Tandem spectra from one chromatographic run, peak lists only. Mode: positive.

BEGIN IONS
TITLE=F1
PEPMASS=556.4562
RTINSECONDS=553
111.081 83
121.097 86
130.050 90
133.099 149
146.105 86
151.105 86
171.099 97
195.129 118
197.113 83
209.117 349
222.152 83
227.924 83
283.259 104
409.484 100
517.387 111
521.419 999
522.420 470
523.431 145
END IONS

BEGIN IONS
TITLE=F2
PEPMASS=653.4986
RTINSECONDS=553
141.114 118
167.101 84
173.154 87
210.227 94
269.723 84
272.194 87
307.260 145
315.194 84
319.229 104
337.105 999
338.111 256
355.209 121
361.236 198
371.241 192
377.235 118
650.523 91
651.535 141
653.495 763
END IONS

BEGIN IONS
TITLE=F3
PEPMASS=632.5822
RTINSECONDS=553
173.153 242
174.149 99
175.131 109
231.190 174
250.201 130
269.721 157
281.245 170
283.262 999
284.265 351
289.246 109
310.279 153
337.108 106
341.259 109
433.348 106
615.558 153
626.976 194
630.461 153
632.577 297
END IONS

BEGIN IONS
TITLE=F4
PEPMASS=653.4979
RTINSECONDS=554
111.078 87
209.150 112
227.165 159
255.160 105
261.705 105
263.200 94
267.149 145
313.200 127
321.203 90
331.234 98
337.102 999
338.107 402
361.229 134
371.234 174
379.246 174
651.513 282
651.547 166
653.493 576
END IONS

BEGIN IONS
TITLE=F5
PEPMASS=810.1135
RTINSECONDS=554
111.117 117
115.111 130
173.149 223
175.132 97
214.150 87
227.192 90
232.203 93
243.222 97
255.179 97
283.261 999
285.262 93
365.131 153
377.189 163
803.268 87
807.549 127
807.591 100
808.051 150
810.117 959
END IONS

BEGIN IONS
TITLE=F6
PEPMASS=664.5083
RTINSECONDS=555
173.155 99
203.108 65
269.245 74
365.135 76
395.363 125
396.365 76
495.268 81
649.561 81
655.992 137
656.499 181
656.997 92
661.519 211
661.992 78
662.444 146
662.478 134
662.533 112
662.582 114
664.508 999
END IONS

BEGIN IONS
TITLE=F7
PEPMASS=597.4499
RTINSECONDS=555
135.114 76
147.077 82
149.134 76
151.109 128
161.064 79
163.071 121
183.097 121
211.136 76
227.189 76
295.189 91
301.202 79
365.124 97
411.361 999
412.363 525
413.354 97
565.448 140
581.460 140
594.524 125
END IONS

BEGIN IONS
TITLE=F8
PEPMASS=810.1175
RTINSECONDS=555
115.081 98
115.109 92
117.094 151
173.152 180
175.128 124
231.191 141
233.122 102
283.262 999
284.264 279
285.272 92
434.314 92
554.444 88
807.530 95
807.583 233
807.675 102
808.538 236
808.601 141
810.114 871
END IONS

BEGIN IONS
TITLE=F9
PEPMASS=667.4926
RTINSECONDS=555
117.090 128
151.109 96
173.149 134
195.099 93
233.171 121
269.715 134
317.176 105
351.194 96
365.135 147
377.241 102
651.519 121
655.987 105
656.486 227
657.004 99
664.508 999
665.011 833
665.511 677
667.485 810
END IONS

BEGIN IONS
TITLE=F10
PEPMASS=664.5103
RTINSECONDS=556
115.109 50
117.090 107
173.152 187
233.171 71
269.242 84
365.138 40
411.381 44
495.262 43
561.400 46
655.993 85
656.156 54
656.492 57
658.477 57
659.472 43
661.464 85
661.528 54
662.527 84
664.510 999
END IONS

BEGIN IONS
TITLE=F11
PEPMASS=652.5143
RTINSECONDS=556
111.081 143
133.099 118
173.152 143
209.117 136
223.130 132
267.159 179
279.158 172
297.167 183
309.208 147
337.103 999
338.106 344
361.236 430
379.245 537
380.245 118
401.220 122
411.362 401
650.562 147
652.513 218
END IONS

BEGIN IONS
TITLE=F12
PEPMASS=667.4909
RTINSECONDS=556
115.110 112
117.088 79
149.090 55
173.151 255
231.196 101
272.194 65
348.285 57
429.276 52
655.995 134
656.494 154
657.006 85
658.478 104
659.978 53
663.549 104
664.507 999
665.010 705
665.514 411
667.488 768
END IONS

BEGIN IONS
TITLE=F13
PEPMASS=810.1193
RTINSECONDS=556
107.086 90
117.092 110
173.152 290
175.132 206
215.142 116
283.262 999
284.263 242
289.231 106
291.215 103
319.185 97
365.136 155
793.595 90
795.540 93
796.544 93
806.610 106
807.551 184
807.598 126
810.117 799
END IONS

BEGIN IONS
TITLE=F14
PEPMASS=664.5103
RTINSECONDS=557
115.110 66
116.112 23
117.091 69
173.151 122
231.196 36
233.173 27
301.220 22
327.752 22
337.229 24
365.139 27
656.001 80
656.499 123
657.000 44
657.502 35
658.974 22
661.488 43
662.826 22
664.509 999
END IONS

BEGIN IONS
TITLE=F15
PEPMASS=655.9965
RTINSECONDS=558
115.110 160
117.090 162
173.153 586
174.158 162
269.718 173
298.739 223
309.279 473
310.278 226
361.237 204
379.246 190
380.250 184
401.228 999
402.233 297
411.362 168
412.361 151
652.501 209
653.522 272
655.998 660
END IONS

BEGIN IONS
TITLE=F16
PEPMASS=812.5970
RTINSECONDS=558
115.113 127
117.090 162
118.090 79
173.153 202
231.197 87
283.260 301
284.266 168
337.113 79
365.137 198
371.237 69
387.268 63
499.340 99
808.682 202
809.611 999
809.692 121
810.117 868
810.616 500
812.596 544
END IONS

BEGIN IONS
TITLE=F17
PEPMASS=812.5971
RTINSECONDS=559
115.110 119
117.092 106
173.152 152
231.195 71
232.193 56
233.170 57
269.716 60
283.262 186
365.137 137
499.336 99
500.357 92
808.688 107
809.612 649
809.686 140
810.116 999
810.616 487
810.694 75
812.591 532
END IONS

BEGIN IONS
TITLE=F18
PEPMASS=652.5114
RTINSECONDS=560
115.109 328
159.119 118
173.152 399
174.154 133
175.135 121
231.195 114
233.175 145
289.233 114
297.164 114
337.103 999
338.106 377
339.108 136
361.238 210
377.236 102
379.246 346
380.246 226
649.484 179
652.513 179
END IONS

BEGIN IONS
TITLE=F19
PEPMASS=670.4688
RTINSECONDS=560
115.111 32
117.089 30
173.153 63
214.155 40
231.195 25
272.698 24
289.237 29
301.215 28
311.224 25
658.470 46
658.972 47
659.473 53
666.485 51
666.988 872
667.489 999
667.991 504
668.492 200
670.469 365
END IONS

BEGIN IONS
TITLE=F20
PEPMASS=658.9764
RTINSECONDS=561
115.111 369
117.088 217
173.152 671
231.195 232
233.172 240
241.193 181
270.216 192
272.197 188
309.276 516
310.283 225
360.263 192
401.230 457
402.225 265
655.994 819
656.495 516
656.997 446
657.471 999
658.982 350
END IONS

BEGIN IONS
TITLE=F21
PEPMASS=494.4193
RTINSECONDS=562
99.043 143
105.067 184
119.086 143
132.091 76
133.100 349
134.104 98
141.064 73
147.115 250
148.118 76
175.111 520
193.121 999
194.123 117
226.964 82
284.187 76
297.280 384
305.121 73
449.384 89
451.358 197
END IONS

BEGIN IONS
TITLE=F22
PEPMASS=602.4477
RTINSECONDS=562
107.047 42
108.049 29
119.084 51
121.099 46
125.097 28
133.090 35
145.100 56
149.094 32
157.098 33
173.126 31
317.170 174
318.183 43
411.361 999
412.363 498
413.370 76
565.443 30
599.442 41
602.448 179
END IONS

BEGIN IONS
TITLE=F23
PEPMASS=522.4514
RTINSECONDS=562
101.057 615
115.079 512
164.080 589
174.993 640
177.093 512
184.133 538
185.888 512
193.124 563
203.140 845
218.006 487
221.152 512
237.149 512
266.030 692
323.295 999
456.293 538
470.415 563
477.444 512
522.450 845
END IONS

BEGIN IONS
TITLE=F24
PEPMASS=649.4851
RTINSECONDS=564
173.152 75
233.076 54
280.209 43
283.283 52
289.176 45
293.177 52
324.184 45
337.103 999
338.111 66
349.258 43
630.625 47
646.122 59
646.419 54
646.493 50
646.538 45
647.026 45
647.481 185
649.476 124
END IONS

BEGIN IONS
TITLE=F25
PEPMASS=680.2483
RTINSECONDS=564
209.117 27
240.161 28
255.229 28
283.262 120
309.281 28
337.104 418
338.109 105
365.135 999
366.137 204
367.140 93
379.251 55
401.231 39
676.487 30
676.604 40
677.514 43
677.608 58
678.529 60
678.583 39
END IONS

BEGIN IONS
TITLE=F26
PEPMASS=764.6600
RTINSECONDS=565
121.102 109
159.122 94
169.195 101
240.165 101
255.226 120
283.262 905
284.264 150
285.265 142
363.212 94
365.127 123
421.209 97
487.356 101
760.625 101
761.540 127
761.618 161
762.571 138
762.654 337
764.658 999
END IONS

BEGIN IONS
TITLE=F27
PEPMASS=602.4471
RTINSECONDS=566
163.068 73
187.131 73
209.107 135
251.167 71
279.192 130
281.242 73
299.263 73
317.169 511
317.262 85
318.169 110
323.230 79
365.131 124
411.357 82
515.381 99
599.401 87
599.450 87
600.422 96
602.445 999
END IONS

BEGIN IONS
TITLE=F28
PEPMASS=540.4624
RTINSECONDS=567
99.042 129
101.059 32
113.058 94
125.057 29
127.073 34
129.055 34
133.101 29
147.115 59
175.108 93
193.121 171
203.139 32
211.132 999
212.134 132
250.251 50
505.424 34
522.487 70
523.421 30
538.430 61
END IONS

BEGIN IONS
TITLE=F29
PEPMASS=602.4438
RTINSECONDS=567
130.157 155
135.121 155
243.942 187
247.175 142
270.707 142
278.183 142
279.196 161
287.201 148
289.182 155
296.203 187
309.173 174
317.167 432
318.178 200
319.181 277
365.137 284
588.532 393
599.427 329
602.445 999
END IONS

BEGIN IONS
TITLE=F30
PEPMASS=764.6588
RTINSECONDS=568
95.084 99
115.113 116
122.108 85
183.098 92
195.132 85
262.197 85
270.709 136
283.261 999
284.262 109
323.300 85
421.243 89
505.267 85
662.476 82
761.615 92
761.914 99
762.540 82
762.639 112
764.662 825
END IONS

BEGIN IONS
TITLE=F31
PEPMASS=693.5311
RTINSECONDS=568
115.110 129
173.150 96
183.102 60
193.088 55
233.174 65
255.230 103
283.261 105
309.274 96
337.104 64
381.113 55
487.307 52
561.419 53
685.523 86
689.491 57
689.536 62
690.490 52
691.504 110
693.530 999
END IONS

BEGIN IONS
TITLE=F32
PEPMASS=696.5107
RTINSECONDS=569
115.112 60
117.090 61
173.152 160
233.170 48
283.264 33
298.737 49
309.276 101
359.212 45
387.272 39
395.244 36
685.007 91
685.519 70
686.019 59
693.528 999
694.030 572
694.528 268
694.858 43
696.509 601
END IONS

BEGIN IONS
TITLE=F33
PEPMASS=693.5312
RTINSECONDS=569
115.111 79
117.089 31
173.152 70
175.132 21
231.192 26
233.172 23
267.158 34
309.274 23
365.135 27
369.249 22
685.015 67
685.520 45
686.015 36
687.997 24
689.537 27
691.460 23
691.513 30
693.529 999
END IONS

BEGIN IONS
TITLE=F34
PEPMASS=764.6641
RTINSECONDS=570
125.061 69
163.111 63
174.948 77
200.136 69
283.262 999
284.265 218
309.281 86
421.202 66
445.292 69
447.897 66
480.297 69
529.449 69
748.571 80
761.579 86
762.200 69
762.556 118
762.646 184
764.654 990
END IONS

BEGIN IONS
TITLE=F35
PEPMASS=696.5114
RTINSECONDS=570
115.110 79
117.090 93
173.152 114
175.131 41
231.194 65
233.171 61
269.723 29
272.197 33
283.261 46
309.276 45
685.014 83
685.517 88
686.021 51
687.496 40
693.530 865
694.030 999
694.533 518
696.510 735
END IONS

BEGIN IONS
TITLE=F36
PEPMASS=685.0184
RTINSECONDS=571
115.109 230
173.153 556
174.158 184
231.194 268
233.174 322
269.716 159
298.739 318
299.236 201
309.278 289
327.763 167
340.111 163
365.130 159
401.229 184
403.238 171
682.471 301
682.560 205
683.487 594
685.013 999
END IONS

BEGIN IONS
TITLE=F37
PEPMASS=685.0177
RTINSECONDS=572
115.108 222
117.090 183
173.153 799
175.132 179
175.161 179
231.195 271
233.174 275
269.720 214
327.762 201
365.130 157
366.137 161
401.226 271
521.388 166
681.572 170
682.178 253
682.558 236
683.491 284
685.013 999
END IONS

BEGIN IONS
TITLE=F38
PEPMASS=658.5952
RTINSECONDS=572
101.061 48
187.134 54
214.154 48
227.195 113
233.129 58
261.203 54
309.277 999
310.093 48
310.279 111
363.249 75
364.259 63
365.135 144
403.248 67
459.361 67
460.368 52
621.494 48
655.429 54
658.599 148
END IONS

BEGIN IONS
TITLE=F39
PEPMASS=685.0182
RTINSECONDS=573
115.112 248
117.090 161
173.153 428
231.191 153
233.172 262
251.186 119
269.715 166
289.238 145
327.757 240
356.780 172
359.257 130
385.797 153
401.227 201
429.260 211
681.562 119
682.564 235
683.488 262
685.017 999
END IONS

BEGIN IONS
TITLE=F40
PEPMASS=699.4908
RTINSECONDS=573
115.111 48
117.090 42
173.154 86
309.275 144
387.268 21
429.283 43
445.305 32
687.504 30
696.008 828
696.510 999
697.011 538
697.514 134
699.489 309
END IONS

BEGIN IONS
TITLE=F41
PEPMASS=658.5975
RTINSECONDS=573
214.152 100
233.076 100
261.200 115
309.276 999
310.281 365
312.222 108
331.274 104
365.134 108
386.791 104
459.369 350
582.554 100
594.460 100
608.941 108
641.577 146
655.468 177
656.498 146
656.614 108
658.592 776
END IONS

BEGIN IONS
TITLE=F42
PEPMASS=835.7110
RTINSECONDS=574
121.096 98
233.173 86
235.157 86
309.277 999
310.280 233
311.281 143
312.296 98
328.270 120
330.797 94
345.182 101
365.137 105
375.773 94
397.333 105
417.261 116
562.027 90
699.995 94
833.601 203
833.704 116
END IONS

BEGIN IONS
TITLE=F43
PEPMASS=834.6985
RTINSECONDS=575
119.084 84
123.112 87
129.057 81
139.078 74
141.114 109
259.183 90
309.275 729
310.281 171
312.285 127
336.276 84
345.190 84
393.218 78
429.991 78
557.404 105
831.623 102
832.601 78
832.663 105
834.704 999
END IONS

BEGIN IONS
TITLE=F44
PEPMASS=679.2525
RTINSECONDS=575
117.090 37
173.151 85
211.130 34
214.157 53
233.172 38
283.262 239
284.266 34
337.104 593
338.107 68
363.255 39
365.133 999
366.140 319
388.239 36
675.537 34
675.982 35
676.608 77
677.488 70
677.535 36
END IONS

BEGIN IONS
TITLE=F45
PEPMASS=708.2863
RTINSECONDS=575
283.273 30
309.276 46
311.285 33
365.135 999
366.137 252
705.509 42
706.612 25
END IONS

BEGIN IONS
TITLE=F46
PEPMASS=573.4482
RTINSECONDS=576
128.953 54
129.982 54
133.081 63
221.158 57
261.104 60
261.147 82
284.263 63
309.289 60
327.237 63
337.103 101
365.137 84
367.126 60
412.378 57
487.369 73
531.370 57
559.923 57
571.445 63
573.448 999
END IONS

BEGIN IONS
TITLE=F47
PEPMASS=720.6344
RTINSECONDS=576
137.095 93
173.149 107
177.086 125
178.093 161
203.162 118
283.262 784
284.266 247
307.226 100
307.264 161
308.263 104
309.275 168
377.191 104
381.107 140
483.375 100
683.578 97
718.485 118
718.606 183
720.635 999
END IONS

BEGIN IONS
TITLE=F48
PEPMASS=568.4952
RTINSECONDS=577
95.049 106
97.064 106
105.069 93
109.062 118
121.103 73
145.098 81
151.074 999
163.112 186
181.120 171
204.147 88
221.152 657
222.155 121
235.177 111
239.161 292
240.162 111
283.265 98
295.225 106
566.423 143
END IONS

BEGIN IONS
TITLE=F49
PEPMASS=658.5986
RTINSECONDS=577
227.199 77
283.259 86
309.276 999
310.279 324
311.276 114
319.245 77
337.102 117
343.246 77
359.211 92
365.150 120
403.247 105
459.362 234
460.367 102
504.378 80
641.576 105
656.495 89
656.599 102
658.596 629
END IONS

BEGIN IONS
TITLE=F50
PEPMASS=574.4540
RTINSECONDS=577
121.100 128
131.079 152
172.114 134
193.085 134
261.143 365
263.129 128
273.241 128
282.955 146
337.105 177
338.107 134
365.141 152
369.770 128
399.377 128
418.220 134
435.932 134
565.398 134
571.432 152
574.448 999
END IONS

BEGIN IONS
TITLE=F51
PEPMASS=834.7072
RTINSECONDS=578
95.082 71
193.118 71
199.169 74
233.172 83
244.172 74
272.194 71
307.259 108
309.277 999
310.281 188
317.907 74
325.162 74
353.304 74
365.135 194
503.356 105
551.575 71
831.595 196
832.672 128
834.701 942
END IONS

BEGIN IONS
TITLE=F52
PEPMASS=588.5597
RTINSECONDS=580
107.086 95
109.100 99
159.115 91
175.151 95
231.207 99
283.261 999
284.263 296
315.289 103
337.104 146
354.853 126
391.305 95
395.369 166
396.370 142
408.282 95
552.467 103
572.540 122
573.393 95
585.476 194
END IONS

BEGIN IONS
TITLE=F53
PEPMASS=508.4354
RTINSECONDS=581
107.085 104
111.043 345
132.060 76
135.083 76
135.116 116
151.112 110
153.056 76
161.093 596
175.103 79
179.104 999
180.111 73
195.136 110
215.127 86
219.170 79
269.246 82
284.267 82
337.097 107
365.133 73
END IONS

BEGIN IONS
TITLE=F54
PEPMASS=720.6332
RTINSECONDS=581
115.109 240
141.109 124
173.154 207
175.108 91
185.131 98
231.193 166
233.172 103
241.197 103
269.717 214
283.260 681
284.267 220
298.740 111
307.264 217
308.243 81
714.044 101
717.526 81
718.618 126
720.634 999
END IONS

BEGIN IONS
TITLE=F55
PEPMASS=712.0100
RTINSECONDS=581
117.080 65
133.085 86
177.114 105
309.277 999
310.278 262
327.759 118
337.108 88
345.260 105
365.134 455
366.138 453
367.139 216
377.199 74
453.294 74
708.577 123
709.533 465
709.612 116
710.033 518
712.011 372
END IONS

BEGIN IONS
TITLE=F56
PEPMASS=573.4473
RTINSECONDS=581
133.102 73
135.116 76
177.092 87
199.126 80
212.128 80
235.245 80
261.141 284
276.160 97
283.262 76
285.267 80
298.297 76
313.150 94
337.100 139
342.296 83
365.132 201
535.472 73
570.429 76
573.446 999
END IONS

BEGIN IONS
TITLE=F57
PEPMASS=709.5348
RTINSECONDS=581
265.253 21
309.278 230
310.281 69
311.288 23
365.135 999
366.138 203
367.138 49
368.145 20
706.485 23
706.558 30
707.508 22
707.578 60
707.997 25
709.533 197
END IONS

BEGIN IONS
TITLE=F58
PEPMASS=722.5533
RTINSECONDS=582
117.091 47
173.151 61
177.090 63
231.192 76
233.175 48
267.159 48
283.262 521
284.263 182
307.262 97
327.291 47
337.106 48
345.135 45
381.110 49
719.993 71
720.527 69
720.630 547
720.994 55
722.549 999
END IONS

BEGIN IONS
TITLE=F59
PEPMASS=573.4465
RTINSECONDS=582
107.084 64
108.093 64
125.132 61
177.090 64
178.128 61
240.165 111
278.223 64
289.226 67
323.305 76
337.102 91
365.140 105
418.187 70
497.419 79
539.405 70
554.422 61
570.372 79
571.448 82
573.450 999
END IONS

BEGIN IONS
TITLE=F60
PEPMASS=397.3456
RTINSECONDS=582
93.063 52
105.031 48
108.051 48
109.100 86
133.083 52
141.066 52
143.084 62
161.144 57
173.132 107
177.094 52
195.118 50
255.207 59
301.292 52
311.264 64
378.260 52
395.249 71
395.365 140
397.344 999
END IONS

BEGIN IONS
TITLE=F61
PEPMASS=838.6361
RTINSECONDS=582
115.111 165
173.151 142
175.131 129
227.196 175
231.195 172
233.174 106
309.278 457
310.283 380
311.285 208
553.791 146
662.603 155
834.698 241
835.599 159
835.695 298
836.585 202
836.633 129
836.721 142
838.633 999
END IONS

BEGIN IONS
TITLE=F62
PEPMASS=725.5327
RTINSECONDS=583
117.089 76
173.152 100
175.133 63
233.172 45
269.716 45
278.143 44
283.259 66
337.105 51
346.129 49
714.034 108
714.541 58
721.863 50
722.324 154
722.552 999
723.053 889
723.168 45
723.556 323
725.527 830
END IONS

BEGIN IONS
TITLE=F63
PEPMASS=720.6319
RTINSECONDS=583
115.110 233
173.152 651
174.152 191
177.089 166
231.195 355
233.171 181
243.175 179
269.719 436
270.222 159
283.263 999
284.265 240
298.740 196
299.239 145
347.275 154
405.323 145
714.033 304
714.536 240
720.631 666
END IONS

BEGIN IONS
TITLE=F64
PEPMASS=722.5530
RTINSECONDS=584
115.110 51
117.091 44
173.153 84
175.131 22
231.193 39
233.172 32
283.261 192
284.263 45
327.757 24
381.109 29
714.043 60
714.538 55
715.031 27
718.629 25
720.216 22
720.552 50
720.634 139
722.551 999
END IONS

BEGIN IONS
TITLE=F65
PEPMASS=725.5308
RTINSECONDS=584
115.112 100
117.091 79
173.152 145
231.195 75
284.264 61
299.234 55
313.196 49
337.102 60
714.031 87
714.545 53
715.029 62
721.312 53
722.322 129
722.552 999
723.053 866
723.324 56
723.554 686
725.531 781
END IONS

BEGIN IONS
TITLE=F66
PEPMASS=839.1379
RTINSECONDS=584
115.109 194
133.086 187
173.152 143
175.129 194
176.126 154
227.198 194
231.193 183
279.092 146
292.216 157
309.276 432
310.278 282
662.600 168
834.702 201
835.703 219
836.616 183
836.708 238
837.634 161
839.138 999
END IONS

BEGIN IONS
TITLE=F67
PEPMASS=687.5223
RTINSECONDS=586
159.122 84
283.262 145
309.278 883
310.278 321
311.296 98
345.203 78
365.128 104
381.258 107
401.226 84
600.474 75
621.477 101
678.997 116
683.540 93
684.523 122
684.892 75
685.402 98
685.514 139
687.514 999
END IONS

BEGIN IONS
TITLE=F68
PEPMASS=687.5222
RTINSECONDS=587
95.084 82
269.238 59
282.253 55
283.262 65
309.277 999
310.281 257
349.161 65
349.194 92
365.133 104
393.198 72
401.226 72
405.223 65
600.467 98
684.432 63
685.447 65
685.504 215
685.594 65
687.519 762
END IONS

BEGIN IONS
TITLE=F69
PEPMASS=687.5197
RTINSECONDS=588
107.086 35
111.117 51
133.083 37
135.119 38
155.122 33
247.241 38
255.192 35
255.230 56
309.277 999
310.278 142
365.134 47
401.235 92
402.229 56
429.299 44
684.835 67
685.017 76
685.504 158
687.519 464
END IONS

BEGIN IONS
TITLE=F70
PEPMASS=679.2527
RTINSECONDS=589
133.103 37
163.109 38
283.261 256
284.260 62
297.163 89
298.168 38
309.281 38
337.104 576
338.106 148
361.234 102
365.135 999
365.653 39
366.138 316
379.246 81
380.248 54
477.384 38
676.609 60
677.601 51
END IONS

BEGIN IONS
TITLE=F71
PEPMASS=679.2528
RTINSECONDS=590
173.150 22
267.159 29
283.262 130
284.267 55
298.733 33
337.104 575
338.102 87
339.118 28
361.232 37
365.134 999
366.137 206
367.135 58
379.246 29
380.250 25
401.230 26
663.469 26
676.612 53
677.614 57
END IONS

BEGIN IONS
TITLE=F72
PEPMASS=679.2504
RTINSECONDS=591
95.047 23
141.115 25
209.152 23
226.950 49
241.102 23
281.232 21
283.261 86
284.264 45
296.018 23
337.103 649
338.106 235
365.134 999
366.139 280
367.137 99
379.247 47
676.517 30
676.604 50
677.609 41
END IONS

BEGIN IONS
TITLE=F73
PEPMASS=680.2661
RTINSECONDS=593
135.114 24
200.952 23
231.193 22
283.259 95
284.288 22
325.219 32
337.104 448
338.104 179
357.295 24
361.018 21
365.136 999
365.383 22
366.138 409
367.140 78
368.136 37
379.239 22
385.225 27
677.609 49
END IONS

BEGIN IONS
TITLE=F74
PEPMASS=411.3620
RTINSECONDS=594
105.035 65
106.075 60
107.084 73
131.086 67
135.116 65
141.066 75
147.077 65
149.098 60
177.092 67
192.892 62
195.104 67
236.130 73
251.043 78
275.271 101
369.195 65
374.868 60
377.788 62
411.361 999
END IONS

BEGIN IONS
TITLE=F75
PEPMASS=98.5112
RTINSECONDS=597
90.007 999
91.007 979
END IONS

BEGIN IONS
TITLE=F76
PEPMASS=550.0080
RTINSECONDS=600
115.959 378
133.968 101
337.096 151
338.103 91
453.952 142
508.981 123
516.786 95
517.990 161
525.983 95
526.993 999
527.495 280
527.988 224
529.513 126
538.499 939
539.002 236
539.500 161
540.495 139
550.002 91
END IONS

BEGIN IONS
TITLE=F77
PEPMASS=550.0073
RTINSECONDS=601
115.959 224
337.104 96
517.980 96
526.008 92
526.497 86
526.991 960
527.493 385
527.994 125
529.495 142
529.989 81
530.499 82
537.507 77
538.499 999
539.000 416
539.502 205
540.002 77
540.495 109
550.009 105
END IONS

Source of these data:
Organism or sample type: Homo sapiens
Acquired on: maXis
Sample: material: skin swab
Project: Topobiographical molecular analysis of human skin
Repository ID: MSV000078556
